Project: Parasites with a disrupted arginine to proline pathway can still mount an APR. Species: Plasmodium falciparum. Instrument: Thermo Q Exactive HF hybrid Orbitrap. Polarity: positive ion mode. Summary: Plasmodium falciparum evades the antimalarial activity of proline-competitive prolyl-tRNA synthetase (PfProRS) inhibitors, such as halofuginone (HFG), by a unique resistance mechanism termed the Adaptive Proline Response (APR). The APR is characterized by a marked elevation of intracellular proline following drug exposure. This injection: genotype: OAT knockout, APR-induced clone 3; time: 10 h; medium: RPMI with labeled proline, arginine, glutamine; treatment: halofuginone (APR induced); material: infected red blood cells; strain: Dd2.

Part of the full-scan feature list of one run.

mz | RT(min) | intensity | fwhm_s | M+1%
139.963 | 8.70 | 5.2e5 | 2 | -
180.990 | 8.70 | 4.9e5 | 3 | -
145.954 | 8.70 | 4.0e5 | 23 | -
139.988 | 8.70 | 7.2e5 | 4 | 5
183.989 | 8.70 | 4.2e5 | 4 | 11
118.065 | 8.71 | 5.7e5 | 2 | -
118.086 | 8.71 | 8.5e5 | 2 | -
130.159 | 8.71 | 7.1e5 | 2 | -
172.133 | 8.71 | 6.1e5 | 2 | -
195.088 | 8.72 | 4.5e5 | 3 | -
124.087 | 8.72 | 1.2e6 | 2 | -
146.980 | 8.72 | 6.3e5 | 3 | -
141.000 | 8.72 | 6.0e5 | 3 | -
125.986 | 8.72 | 4.2e5 | 1 | -
172.956 | 8.73 | 1.6e6 | 1 | 4
287.888 | 8.73 | 1.1e6 | 2 | 5
98.512 | 8.73 | 8.8e5 | 2 | -
140.996 | 8.73 | 5.7e5 | 8 | -
110.020 | 8.73 | 4.9e5 | 2 | -
328.915 | 8.73 | 4.5e5 | 2 | -
318.886 | 8.73 | 4.2e5 | 2 | -
100.076 | 8.73 | 2.9e6 | 2 | -
131.930 | 8.73 | 6.4e5 | 2 | -
151.035 | 8.73 | 4.9e5 | 1 | -
187.225 | 8.76 | 1.4e6 | 3 | -
124.087 | 8.76 | 1.2e6 | 2 | -
210.197 | 8.76 | 1.2e6 | 4 | -
102.128 | 8.76 | 1.0e6 | 8 | -
130.159 | 8.76 | 6.9e5 | 3 | -
184.986 | 8.76 | 2.4e6 | 2 | -
186.981 | 8.76 | 1.0e6 | 19 | -
98.512 | 8.76 | 7.8e5 | 2 | -
146.980 | 8.76 | 6.9e5 | 4 | -
110.020 | 8.76 | 4.5e5 | 2 | -
100.076 | 8.77 | 2.9e6 | 4 | -
172.956 | 8.77 | 1.4e6 | 2 | 5
143.959 | 8.77 | 9.5e5 | 3 | -
287.889 | 8.77 | 8.6e5 | 2 | -
113.964 | 8.77 | 6.6e5 | 2 | -
141.000 | 8.77 | 4.8e5 | 2 | -
